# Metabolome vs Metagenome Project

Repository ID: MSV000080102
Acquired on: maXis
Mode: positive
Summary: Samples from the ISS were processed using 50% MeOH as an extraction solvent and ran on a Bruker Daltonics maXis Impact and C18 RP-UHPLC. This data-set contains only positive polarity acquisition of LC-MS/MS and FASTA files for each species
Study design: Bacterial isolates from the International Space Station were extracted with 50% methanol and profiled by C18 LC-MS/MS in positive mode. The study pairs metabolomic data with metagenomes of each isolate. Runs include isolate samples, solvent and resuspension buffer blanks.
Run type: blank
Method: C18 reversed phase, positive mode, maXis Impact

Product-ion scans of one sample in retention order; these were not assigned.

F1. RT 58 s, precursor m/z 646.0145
644.0093 10000; 587.3663 1088; 515.7531 1268; 499.8195 952; 497.3427 1148; 476.4378 1042; 471.5083 1088; 466.7634 1375; 456.3854 1375; 455.3495 936; 431.8296 1163; 412.8258 1042; 407.9048 1405; 377.0193 876; 367.3701 936; 330.9857 952; 214.1221 1224; 142.0545 1389

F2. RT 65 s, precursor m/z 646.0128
644.0104 10000; 622.0269 1263; 598.8354 1124; 543.7528 1194; 515.4958 1281; 471.7674 1436; 465.9864 1055; 440.8530 1194; 437.7614 1055; 436.8344 1072; 417.9837 1367; 391.0354 1124; 390.8132 1418; 377.3746 1332; 267.0560 1124; 261.0476 1194; 144.0828 1142; 123.0824 1973

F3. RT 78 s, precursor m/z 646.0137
644.0908 1393; 644.0091 10000; 606.0370 1040; 584.8251 1057; 571.0995 1393; 570.7813 1091; 558.1521 1040; 486.5095 1040; 448.8486 1343; 438.8433 1241; 419.9163 1040; 417.8535 1057; 416.8545 1241; 365.4485 1174; 340.9181 1241; 333.9071 1225; 324.9376 1241; 151.0810 1024

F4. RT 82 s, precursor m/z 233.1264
227.9644 4675; 216.9350 5679; 203.9285 4438; 199.9369 5146; 198.9315 10000; 192.9602 4792; 178.9189 5327; 168.9263 5562; 147.0232 3965; 140.0547 6211; 125.0220 3906; 116.9628 4319; 113.9617 4023; 106.9878 4380; 106.9693 4319; 104.9604 4319; 98.9861 4023; 85.9398 4497

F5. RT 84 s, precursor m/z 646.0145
644.0094 10000; 581.2540 1279; 536.2692 1058; 535.8825 1024; 515.8300 1092; 515.2928 1092; 508.9003 1160; 452.9451 1058; 446.8630 1382; 428.8563 1929; 390.3517 1177; 369.9276 1296; 364.2484 1041; 343.9568 1075; 335.8681 1092; 331.2245 1980; 162.0617 1433; 129.1295 1126

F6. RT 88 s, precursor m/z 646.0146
646.0052 1655; 644.0070 10000; 536.4668 1014; 512.7280 1047; 503.2964 963; 494.8717 1132; 472.8127 1030; 471.3053 1182; 468.8113 980; 435.3521 1216; 427.3671 946; 424.2372 963; 384.3888 997; 350.8744 1047; 339.2133 1014; 324.4002 1317; 311.0772 997; 185.1350 1081

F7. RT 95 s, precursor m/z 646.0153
644.0079 10000; 640.7383 830; 557.1149 739; 544.7778 753; 544.1934 791; 530.9149 726; 511.3429 753; 495.2613 726; 482.8029 908; 470.8224 804; 446.8673 869; 417.2079 1219; 415.8365 856; 379.8580 973; 341.2267 856; 337.9260 739; 335.2054 791; 329.9053 843

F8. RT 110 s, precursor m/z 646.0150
644.0032 10000; 544.4949 803; 506.8258 869; 438.1817 934; 430.8471 1355; 398.3458 803; 388.0106 763; 376.0320 776; 365.4182 776; 360.3212 934; 352.8174 750; 336.9401 803; 319.0093 842; 253.1366 737; 242.1072 842; 216.0669 737; 165.0107 1000; 91.0125 1027

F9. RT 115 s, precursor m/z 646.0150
644.0101 10000; 638.7422 1300; 539.9908 1317; 531.1303 1155; 511.9725 1227; 496.8332 1246; 496.3592 1390; 478.8015 1300; 458.1283 1227; 452.4148 1462; 443.4111 1498; 438.2899 1246; 426.1068 1553; 422.3398 1209; 400.4315 1462; 382.1863 1209; 337.1847 1263; 136.0581 1155

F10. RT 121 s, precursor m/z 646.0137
646.0157 1373; 644.0079 10000; 496.8731 1169; 496.1068 1102; 490.7856 1119; 474.8600 1136; 474.4745 1152; 448.8553 1102; 443.9181 1271; 439.0186 1204; 435.9292 1187; 350.2680 1152; 302.9790 1322; 299.1778 1187; 255.1046 1271; 227.0589 1169; 213.1663 1509; 112.0514 1085

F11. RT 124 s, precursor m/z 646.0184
644.0089 10000; 579.8464 1083; 514.8497 1234; 501.2477 1100; 495.3989 1067; 488.3228 1300; 481.8210 1383; 480.5651 1050; 451.5191 1650; 450.0250 1117; 428.8425 1083; 424.9260 1100; 400.8536 1267; 317.2013 1934; 212.1517 1117; 168.0611 1166; 163.0275 1083; 159.9204 1117

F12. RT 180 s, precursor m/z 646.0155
644.0102 10000; 552.9022 1125; 510.1437 1143; 466.4804 1339; 446.9012 1232; 446.8676 1643; 429.2808 1179; 427.9764 1268; 402.4272 1250; 401.8731 1179; 400.8416 1250; 387.8503 1411; 369.0184 1268; 360.8726 1447; 313.9066 1214; 305.1598 1214; 139.0591 1179; 85.0282 1500

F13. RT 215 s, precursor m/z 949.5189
778.4318 1439; 727.9097 1298; 677.8699 1427; 613.3380 1298; 482.2792 1154; 445.2451 1764; 346.1798 3254; 345.1745 10000; 339.2016 1193; 248.1265 1570; 240.1348 3501; 231.0935 1129; 229.1307 1556; 199.1816 2749; 170.1317 1012; 169.0987 3113; 141.1038 1466; 86.0948 1050

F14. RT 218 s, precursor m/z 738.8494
734.3065 2491; 470.1624 1812; 402.2103 2372; 390.2013 3254; 262.1650 2157; 261.1603 6997; 255.1463 3599; 243.1328 1561; 234.1678 3408; 233.1656 10000; 211.1048 2169; 201.1246 2527; 183.1129 1656; 156.0768 3279; 121.0837 1538; 120.0802 5649; 110.0698 1681; 86.0953 2062

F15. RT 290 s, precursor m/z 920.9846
845.4517 4897; 797.3500 5645; 759.6191 5850; 724.8190 5986; 700.3561 5103; 677.9789 8369; 415.1870 5645; 387.2126 8232; 373.6769 5308; 244.0943 5986; 223.7791 5034; 191.1014 9458; 169.1298 10000; 159.0908 5034; 138.0567 5034; 137.0737 4966; 89.0715 6597; 86.0959 5918

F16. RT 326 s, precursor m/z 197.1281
178.9636 1302; 175.9744 2242; 174.9720 10000; 170.9613 1106; 156.9614 2698; 154.0721 1484; 150.0908 1000; 139.9537 1091; 138.9520 1818; 137.0573 1015; 134.9591 1227; 134.9412 1046; 130.9524 1030; 124.1201 1152; 114.8506 1030; 112.1145 1015; 98.9842 1591; 84.0831 970

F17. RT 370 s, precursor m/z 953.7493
697.6909 2291; 668.3386 2363; 626.7066 1814; 557.2997 2029; 490.2619 1886; 444.2282 1814; 267.1570 1814; 258.1143 1886; 243.1356 3533; 230.1527 2148; 201.1250 2267; 187.1109 3604; 143.1160 1934; 138.0529 2458; 136.0793 1981; 136.0630 1814; 129.1027 10000; 86.0929 3318

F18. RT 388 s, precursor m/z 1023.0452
834.6736 2373; 539.2432 2109; 476.2389 2000; 374.1765 2285; 357.2108 2747; 286.1743 10000; 276.1361 2791; 233.0958 2219; 211.1443 2087; 197.1273 4153; 189.1207 2593; 183.1500 2329; 170.1344 2329; 169.1328 2681; 165.1004 3318; 143.0825 2219; 129.1037 2834; 120.0785 2900

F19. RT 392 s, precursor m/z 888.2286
836.5037 2219; 511.2849 2263; 371.1999 2134; 345.1934 2026; 304.1651 2328; 272.1548 1982; 258.1113 2026; 241.0826 2134; 230.1496 3081; 215.1364 3599; 205.1005 2263; 192.1084 3169; 191.1017 10000; 173.0918 2585; 157.1294 2284; 129.1005 7090; 120.0804 7241; 86.0935 3340

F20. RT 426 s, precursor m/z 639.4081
639.4062 10000; 487.0723 329; 430.2293 350; 423.2522 403; 414.8449 409; 375.2336 329; 375.1969 340; 359.2188 377; 357.2278 345; 342.8524 329; 337.1051 504; 328.7408 345; 312.2574 340; 301.1425 398; 279.0525 377; 256.9628 430; 179.0996 340; 110.0739 472

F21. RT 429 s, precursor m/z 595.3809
595.3829 10000; 509.2735 335; 398.2592 369; 381.2780 437; 339.2302 443; 331.0262 352; 314.3543 335; 302.1549 437; 301.1385 374; 292.8542 352; 289.1813 380; 259.1197 386; 235.1491 335; 234.8779 420; 177.0488 335; 164.9241 358; 133.0836 335; 111.0647 403

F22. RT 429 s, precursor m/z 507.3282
507.3307 10000; 487.1861 410; 360.8465 579; 339.2252 693; 315.1973 422; 291.0981 471; 273.9321 428; 253.0453 416; 243.1285 428; 222.0902 404; 215.0886 826; 213.1085 410; 186.0847 380; 185.8557 422; 175.0416 422; 171.0588 615; 166.0878 513; 139.0850 416

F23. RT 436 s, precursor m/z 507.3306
507.3264 10000; 373.2278 2131; 361.2206 1329; 330.8853 1498; 324.3726 1519; 282.9982 1309; 281.0719 1730; 244.9992 1477; 241.8882 1414; 223.9785 1371; 223.1581 1371; 201.0408 1371; 199.1034 1456; 177.0490 1709; 170.8588 1350; 109.0978 1498; 96.0027 1287; 86.0949 1477

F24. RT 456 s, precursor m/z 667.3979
667.4022 10000; 665.4669 1147; 664.4669 1403; 560.7678 1221; 548.1155 1311; 546.7991 1002; 527.3719 1002; 452.8089 1111; 441.0209 1020; 420.8099 966; 351.1024 1057; 344.2341 1458; 338.8845 966; 243.1357 1038; 234.9663 1147; 216.1082 1166; 138.0647 1348; 138.0460 1147

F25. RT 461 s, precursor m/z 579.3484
579.3476 10000; 576.4119 3977; 487.8005 1274; 398.8544 1235; 379.2776 1274; 350.9534 1371; 304.1932 1699; 303.1820 2974; 302.1392 1525; 301.1437 2896; 285.1754 3049; 282.7306 1177; 273.1824 1312; 267.1661 2297; 225.1039 1294; 221.0781 1216; 155.0360 1390; 100.9301 1603

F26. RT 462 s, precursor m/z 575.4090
575.4080 10000; 550.4635 986; 400.8619 969; 376.8541 1124; 363.1764 969; 354.8147 1038; 347.1935 1211; 339.0421 1090; 328.2254 1055; 310.8816 969; 303.2494 1021; 303.1839 4775; 301.1384 1990; 239.0734 1003; 203.0327 1211; 176.9430 1142; 149.0139 986; 95.0835 1124

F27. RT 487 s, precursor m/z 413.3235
413.3217 10000; 411.4665 580; 349.2386 550; 340.8711 590; 305.3682 580; 258.1622 650; 233.2932 600; 201.1364 640; 169.0678 580; 167.0910 620; 161.0992 650; 155.0459 590; 149.0260 720; 137.0807 890; 133.0653 660; 114.0957 560; 107.0908 640; 51.9364 1050

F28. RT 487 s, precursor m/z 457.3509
457.3470 10000; 413.2508 825; 399.2445 765; 343.2149 870; 341.2419 1080; 327.2336 1064; 300.8896 1049; 283.2700 1005; 281.1717 765; 255.2275 959; 250.9373 809; 241.1156 750; 232.1045 795; 187.0745 854; 169.1195 914; 165.0262 795; 159.0218 795; 153.0547 884

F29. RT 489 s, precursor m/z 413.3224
413.3227 10000; 410.4471 1204; 374.2268 991; 339.2106 1133; 336.2660 1009; 325.8671 1151; 322.8847 1256; 317.1025 991; 275.9362 1133; 259.1758 1044; 258.9294 1186; 228.0066 1044; 222.9146 1115; 195.1039 1151; 170.9913 1027; 165.0646 1204; 143.0873 1027; 137.0226 1080

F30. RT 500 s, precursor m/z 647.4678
647.4706 10000; 644.0142 2317; 580.3254 1115; 414.8445 1028; 393.7452 941; 382.9566 941; 363.2255 941; 351.2475 1185; 339.0090 958; 330.9175 1219; 302.1598 1011; 301.1396 958; 300.2622 1046; 225.0119 1063; 205.0488 1011; 174.9363 1080; 155.0187 941; 137.0108 1428

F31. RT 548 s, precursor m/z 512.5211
512.5198 10000; 494.2500 1008; 327.2426 1313; 321.2624 977; 311.3047 2351; 284.2762 1877; 284.2371 1023; 283.2739 9282; 274.2798 1619; 257.2759 2566; 256.2734 7788; 255.2509 1176; 246.2386 1069; 184.9827 977; 127.1004 1069; 109.1080 1053; 102.0930 2168; 85.0992 1130

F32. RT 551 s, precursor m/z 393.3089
393.3089 2588; 391.2164 1128; 349.3165 962; 349.2423 945; 281.1815 1858; 255.1447 1061; 254.9606 1078; 225.8757 1078; 216.1207 1028; 213.0978 962; 189.1690 1028; 186.8955 1011; 167.0372 1094; 163.0835 962; 153.0128 1144; 150.0319 2173; 149.0277 10000; 93.0734 1078

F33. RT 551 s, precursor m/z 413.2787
413.2785 10000; 411.4930 2035; 410.4824 3120; 315.1542 1240; 309.1448 1221; 302.1526 1666; 301.1496 8604; 273.0695 1240; 242.2915 2074; 231.1315 1202; 207.0357 1492; 189.0233 3140; 167.0577 1260; 166.0879 1337; 163.0429 1492; 139.1386 1395; 138.1017 1279; 107.9683 1860

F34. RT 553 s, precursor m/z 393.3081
393.3048 1796; 391.3417 867; 391.2924 1021; 357.2100 643; 353.2160 908; 261.1613 623; 254.1444 684; 253.1028 714; 207.0205 612; 184.8966 1051; 174.9990 684; 160.1185 755; 151.0293 837; 150.0304 1041; 149.0272 10000; 121.0324 806; 93.0347 684; 83.9306 704

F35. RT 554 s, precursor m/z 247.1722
245.1014 733; 206.1541 858; 204.1155 844; 189.1157 858; 167.0951 830; 165.1149 830; 151.1143 789; 149.1025 719; 148.0892 2710; 147.0752 1010; 133.1052 816; 133.0708 844; 125.0896 747; 124.0895 10000; 107.0624 1632; 80.0513 968; 62.9677 913; 44.9954 968

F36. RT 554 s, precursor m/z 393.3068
393.3072 2839; 391.3460 892; 391.2872 1097; 391.2133 1083; 351.2077 1152; 347.2275 878; 265.1884 850; 208.1111 823; 191.0700 892; 177.0584 850; 158.9740 1057; 150.0294 1180; 149.0267 10000; 136.0676 878; 135.0457 850; 123.1253 905; 116.9789 796; 107.0626 905

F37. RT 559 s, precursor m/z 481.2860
481.2848 10000; 413.2932 742; 346.2428 884; 343.2178 1598; 337.1904 770; 325.2194 799; 322.2435 870; 318.0640 856; 241.0797 970; 228.0619 942; 226.0441 1084; 221.1087 942; 212.2340 728; 204.0660 913; 199.1378 1041; 179.9900 942; 119.0845 1113; 109.1015 813

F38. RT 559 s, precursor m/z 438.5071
438.5045 10000; 436.6541 667; 397.4402 636; 395.2397 563; 347.2481 688; 297.2366 605; 270.3195 865; 252.8663 657; 233.9871 584; 214.2508 939; 208.0267 626; 191.1129 720; 186.8809 605; 184.8868 720; 177.1184 688; 153.0604 720; 123.1097 594; 89.0738 573

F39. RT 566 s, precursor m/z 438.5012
438.5014 10000; 436.1897 600; 326.9504 643; 303.2379 611; 301.1486 1047; 288.2549 567; 273.1091 589; 270.3401 753; 267.0977 622; 245.0603 600; 242.2806 632; 241.2660 589; 214.2537 1276; 214.0141 556; 203.0688 567; 173.0974 600; 144.0849 1505; 79.0543 687

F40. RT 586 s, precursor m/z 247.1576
245.2080 822; 231.1552 944; 183.0786 822; 165.1111 2170; 164.0437 916; 163.0903 822; 162.0992 957; 153.0591 944; 149.0872 903; 148.0827 2318; 125.0830 916; 124.0832 10000; 123.0804 849; 107.0560 1941; 99.0025 862; 98.0564 862; 97.0950 916; 83.0570 2588

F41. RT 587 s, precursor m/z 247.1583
245.1276 1155; 245.0934 848; 233.0789 980; 213.1419 760; 206.1307 848; 187.0899 892; 165.1087 1622; 155.0679 775; 149.0936 789; 149.0838 906; 148.0811 3333; 147.1076 1169; 125.0829 1578; 124.0815 10000; 113.1002 994; 107.0573 906; 83.8963 1082; 83.0590 760

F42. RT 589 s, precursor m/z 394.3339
394.3340 10000; 379.2986 66; 377.2899 62; 355.2369 57; 349.2269 65; 324.3083 58; 324.2534 125; 323.2505 235; 322.2429 433; 283.2131 53; 282.2126 71; 135.0928 274; 134.0918 1785; 108.0813 57; 106.0638 125; 93.0552 51

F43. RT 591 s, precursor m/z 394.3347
394.3347 10000; 381.4412 52; 379.2983 106; 355.2360 92; 324.2545 110; 323.2479 454; 322.2858 55; 322.2421 408; 305.2375 51; 281.2066 83; 252.1909 51; 252.1658 54; 250.0529 61; 211.1564 57; 135.0955 97; 134.0929 1925; 106.0643 84

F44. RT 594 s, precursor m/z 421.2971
421.3007 10000; 418.2287 912; 376.2648 954; 366.2359 1108; 365.2346 2861; 331.2447 786; 321.1325 1360; 319.2068 771; 315.1390 771; 309.1799 3086; 289.2004 940; 287.1688 954; 218.2053 954; 173.0200 771; 137.8647 982; 121.0585 828; 107.0837 912; 90.9740 996

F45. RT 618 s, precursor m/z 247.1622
245.1926 961; 231.1923 1050; 192.1430 908; 191.1358 1032; 189.1156 872; 177.1300 1263; 171.0737 908; 163.0930 1121; 148.0853 2278; 144.0850 1228; 135.0860 1121; 125.0871 2153; 125.0643 1085; 124.0846 10000; 120.0793 961; 107.0591 3311; 100.1109 1228; 80.9467 1406

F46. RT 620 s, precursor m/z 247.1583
231.1532 1182; 189.1106 887; 174.1246 1116; 173.1083 1215; 163.1012 1002; 161.0260 920; 157.0849 903; 150.0642 1084; 148.0823 1790; 136.0542 2085; 135.0751 1018; 132.0631 903; 125.0790 1035; 124.0836 10000; 122.0641 1182; 109.0715 969; 107.0557 2397; 106.0797 1068

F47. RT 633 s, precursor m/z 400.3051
400.3054 10000; 385.2836 1054; 353.2370 1021; 296.2650 1268; 268.1808 1054; 233.8626 1021; 233.0881 1631; 233.0441 1087; 200.1259 1087; 190.8767 2620; 184.8729 1202; 172.1089 2372; 164.9853 1169; 162.9770 1615; 156.1225 1367; 151.1358 1466; 146.8894 1005; 86.0841 1433

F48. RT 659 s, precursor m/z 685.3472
685.3489 10000; 670.6957 736; 670.3662 713; 647.6841 914; 616.7232 772; 603.3201 748; 560.3416 689; 503.9410 820; 355.9519 748; 346.9598 713; 343.8381 760; 342.1814 927; 322.6631 891; 313.1295 736; 295.9084 713; 292.1862 784; 190.8918 855; 174.9782 677

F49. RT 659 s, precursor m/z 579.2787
579.2773 10000; 577.2899 1143; 471.0375 891; 400.0811 975; 346.0125 941; 343.1879 1495; 340.1253 874; 331.0979 975; 328.1926 1530; 327.1877 1512; 255.0961 1093; 199.1575 908; 184.8632 1059; 176.0184 1008; 160.1927 1059; 140.0497 958; 103.9618 1109; 90.9674 1344

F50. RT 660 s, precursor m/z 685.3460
685.3510 10000; 683.3447 2450; 671.3959 1252; 593.1827 1125; 488.2811 1180; 485.2287 1361; 445.9945 1289; 389.2006 1071; 347.0338 1053; 302.1783 1143; 301.1391 1289; 255.0262 1652; 254.0209 1053; 244.0087 1016; 241.0122 1125; 220.9811 1707; 192.9867 1016; 90.9655 1035

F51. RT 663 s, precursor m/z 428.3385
428.3364 10000; 412.1593 715; 381.1079 651; 360.7276 560; 293.0980 587; 289.0081 624; 281.0679 514; 247.9780 541; 242.8802 514; 229.0913 504; 227.1188 587; 189.0665 642; 183.9655 560; 175.0205 578; 158.9425 642; 154.9234 587; 114.0756 504; 108.9248 532

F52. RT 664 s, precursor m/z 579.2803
579.2815 10000; 577.4101 1774; 345.1595 1807; 343.1875 2903; 327.1879 4194; 307.1509 1613; 288.0526 1774; 273.1266 2000; 261.0444 1774; 255.0330 2097; 254.0150 2000; 227.0626 1774; 216.0500 2355; 208.8790 1677; 199.0428 1646; 188.9955 1903; 185.0537 1936; 125.0717 2064

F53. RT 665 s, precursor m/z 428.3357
428.3343 10000; 383.1829 782; 369.2187 796; 369.1882 809; 327.1920 1698; 315.1532 1154; 226.9301 809; 216.0938 743; 204.0377 743; 192.9925 782; 190.8802 822; 190.0134 756; 184.8613 690; 158.9449 1499; 139.0261 822; 132.8888 889; 106.0519 1008; 90.9656 836

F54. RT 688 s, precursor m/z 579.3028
579.3058 10000; 577.4326 883; 577.2687 899; 576.2089 851; 535.2264 995; 532.1404 899; 373.2016 1124; 328.2039 1043; 327.2007 3081; 325.1896 1396; 276.9729 1236; 262.8364 947; 255.0317 1653; 252.9534 1043; 245.0862 947; 243.9268 1075; 212.9908 835; 192.9946 1060

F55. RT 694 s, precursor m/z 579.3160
579.3123 10000; 577.3326 1494; 453.1879 865; 449.0965 944; 413.0418 896; 385.1154 865; 375.2280 1038; 373.2112 896; 343.1963 1022; 335.1058 865; 287.0958 1085; 253.0333 1069; 213.0058 865; 157.0506 959; 152.0267 975; 134.0176 975; 107.9605 896; 106.9467 1006

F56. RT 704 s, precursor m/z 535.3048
535.3021 10000; 406.2876 839; 354.9752 855; 305.0768 1032; 302.2155 1000; 301.1969 2339; 283.1525 855; 270.9468 823; 233.0618 968; 184.8863 903; 173.1237 1064; 169.0415 919; 162.9951 1064; 162.9080 919; 158.9541 3015; 113.1278 871; 111.0861 855; 109.0983 984

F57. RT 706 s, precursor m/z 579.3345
579.3312 10000; 494.7390 1035; 494.2555 1053; 479.8548 1180; 477.8581 1125; 417.0870 1053; 354.9694 1053; 343.2121 1071; 328.2160 1053; 327.2121 1343; 279.0311 1035; 261.0021 1016; 256.0479 1071; 241.0223 1035; 198.9894 998; 169.0759 1016; 165.0856 1234; 145.0733 1053

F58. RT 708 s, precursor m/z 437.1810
437.1819 10000; 435.2640 1367; 399.2014 1097; 397.1744 1097; 381.1167 1079; 373.2217 1133; 327.2205 1025; 325.2044 1709; 325.1628 1079; 303.1100 2715; 271.1420 1061; 270.3063 1169; 267.1697 1115; 233.0079 1133; 201.0636 1079; 184.8846 1079; 156.9811 1133; 130.9969 1205

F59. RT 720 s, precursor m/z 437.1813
437.1792 10000; 435.2060 1013; 395.1325 1202; 390.1749 918; 373.2183 934; 330.6594 965; 327.2158 1060; 299.0465 981; 284.1320 1028; 255.0486 1804; 232.0801 902; 231.0892 965; 218.0677 1124; 162.9971 997; 135.0227 902; 130.0611 1266; 90.9723 997; 86.0925 1092

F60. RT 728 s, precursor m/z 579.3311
579.3312 10000; 569.2216 1003; 423.2097 888; 343.2120 954; 343.1246 1299; 328.2400 1003; 327.2231 2352; 315.1841 1053; 299.1788 1036; 287.1440 1020; 278.9968 921; 254.9729 921; 233.0641 1547; 227.0794 872; 209.1215 987; 187.0766 1316; 175.0280 954; 123.0787 1201

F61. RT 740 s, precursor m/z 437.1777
437.1747 10000; 435.3080 2117; 363.1435 1022; 331.1626 1003; 302.2137 1077; 302.1688 1843; 231.1635 1003; 215.0051 1277; 214.2450 1259; 209.0597 1077; 195.0878 1058; 191.0029 1332; 182.0388 1058; 175.0242 1003; 162.9941 1825; 123.0403 1058; 113.9957 1295; 105.0679 1150

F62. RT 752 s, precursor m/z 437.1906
437.1913 10000; 435.3799 1128; 435.3249 1453; 423.1194 957; 417.0039 923; 377.1768 957; 372.1783 1077; 371.2509 1077; 353.2125 1025; 332.1470 1111; 315.1572 906; 255.0722 923; 243.1129 991; 205.0110 906; 187.9912 1230; 184.0975 974; 173.0399 991; 135.0005 1162

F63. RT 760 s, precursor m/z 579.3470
579.3486 10000; 535.1552 785; 512.1923 798; 433.1646 798; 409.1461 771; 327.2262 1218; 322.2518 893; 281.3510 825; 255.0648 1096; 254.0639 812; 243.0822 785; 221.0066 866; 206.9886 866; 199.0550 758; 177.0219 812; 162.9155 1055; 156.0720 866; 135.0051 839

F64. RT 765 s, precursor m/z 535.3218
535.3239 10000; 533.3132 2065; 531.1128 1042; 466.2834 1078; 445.2097 1024; 434.2712 1078; 350.2760 1115; 333.2108 1316; 332.1339 1188; 301.2101 1974; 299.2436 1078; 283.0081 1207; 263.0498 1060; 242.0210 1060; 205.1713 1115; 204.0878 1115; 161.9456 1170; 126.0245 1024

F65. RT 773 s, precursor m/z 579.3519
579.3513 10000; 541.9153 1033; 511.0519 999; 487.1425 1173; 473.3199 981; 413.1986 999; 408.8298 1331; 373.2430 1191; 343.2206 1208; 327.2250 1559; 306.0880 963; 279.0127 1051; 255.0596 1716; 233.0080 911; 232.0804 1208; 227.0953 999; 204.0682 893; 173.0169 893

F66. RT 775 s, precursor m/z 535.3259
535.3264 10000; 410.1904 1113; 405.0211 980; 355.9887 980; 330.9981 980; 315.1911 1030; 301.2088 1628; 300.2046 947; 295.0671 997; 292.2090 1345; 271.1174 1030; 260.0829 930; 255.0580 1561; 234.1570 1146; 190.9010 1063; 183.0591 980; 171.0177 997; 161.0265 1130

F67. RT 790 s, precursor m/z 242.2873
242.2867 5498; 228.9045 651; 212.8902 663; 198.2254 714; 186.2263 2551; 186.0663 663; 185.9876 663; 185.0832 740; 184.2085 2423; 145.1890 612; 144.1776 1148; 143.1648 1212; 143.0864 663; 142.1603 10000; 130.1611 765; 128.1458 753; 116.9514 867; 100.1131 1990

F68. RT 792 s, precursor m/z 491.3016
491.3062 10000; 489.3985 2080; 489.3542 1566; 489.1243 1790; 357.2946 1432; 331.2037 1298; 321.0870 1365; 291.1015 1298; 271.2014 1343; 248.0670 1276; 226.0326 1252; 221.0096 1477; 209.0818 1477; 195.0645 1320; 182.9639 1252; 175.0726 1276; 121.0655 1365; 90.9739 1655

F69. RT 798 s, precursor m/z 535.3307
535.3317 10000; 466.3967 1161; 437.2023 1222; 350.2358 1242; 334.1519 1141; 327.2687 1304; 299.2505 1141; 255.0613 1141; 228.9683 1304; 223.1074 1242; 219.0697 1181; 206.9918 1222; 184.9821 1202; 179.1044 1202; 158.9712 1262; 132.9936 1426; 97.0998 1304; 90.9778 2791

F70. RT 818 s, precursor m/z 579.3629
579.3646 10000; 576.4272 1127; 515.3679 1055; 515.0731 1038; 445.0682 984; 347.2502 1038; 323.2238 1109; 315.1975 966; 315.1425 966; 303.1244 1216; 262.8684 1270; 242.9301 1091; 221.0238 1038; 206.0479 966; 199.0766 1127; 193.0448 1020; 148.9904 1020; 119.0887 1109

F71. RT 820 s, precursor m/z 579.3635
579.3599 10000; 533.3582 815; 515.0706 941; 462.3101 847; 441.3397 941; 412.1253 956; 399.1056 862; 373.2513 1285; 373.1130 1050; 343.2342 1144; 327.2357 1238; 316.1600 1019; 279.0055 1270; 246.0804 941; 209.0869 909; 183.1057 831; 158.9702 1003; 116.9120 878

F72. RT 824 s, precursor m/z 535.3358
535.3357 10000; 433.4041 948; 357.1302 948; 341.2614 963; 332.2798 917; 301.2144 1621; 233.9888 948; 207.0314 1345; 204.0616 887; 191.9091 978; 170.0583 917; 170.0298 872; 155.0325 948; 139.0791 872; 131.1629 978; 112.9948 933; 111.0087 994; 90.9883 933

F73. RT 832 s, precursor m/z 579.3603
579.3636 10000; 465.1284 1122; 453.2815 1122; 445.2336 1226; 443.1764 898; 378.2968 898; 373.2294 881; 366.1277 1088; 344.2391 1019; 333.0378 1036; 332.1496 916; 299.1652 1105; 279.1261 1261; 278.0774 1226; 275.1479 950; 246.1143 967; 210.0632 1036; 184.8954 1019

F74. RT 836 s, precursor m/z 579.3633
579.3658 10000; 470.8188 1313; 385.2660 1144; 374.2524 1123; 373.2387 1886; 327.2370 1102; 255.0643 1187; 243.1081 1144; 233.0810 1080; 226.0720 1080; 207.0491 1123; 206.9897 1250; 199.1479 1440; 199.0021 1187; 158.9684 1356; 125.0257 1123; 118.9701 1187; 102.8855 1060

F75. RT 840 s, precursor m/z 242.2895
242.2901 9922; 238.9128 519; 214.1477 497; 198.2222 527; 186.2270 2942; 186.0821 593; 185.2138 995; 184.2084 2422; 183.1137 505; 163.1582 483; 144.1722 475; 143.1643 556; 142.1619 10000; 130.1616 1273; 128.1463 1127; 101.1191 571; 100.1133 3335; 46.9335 527
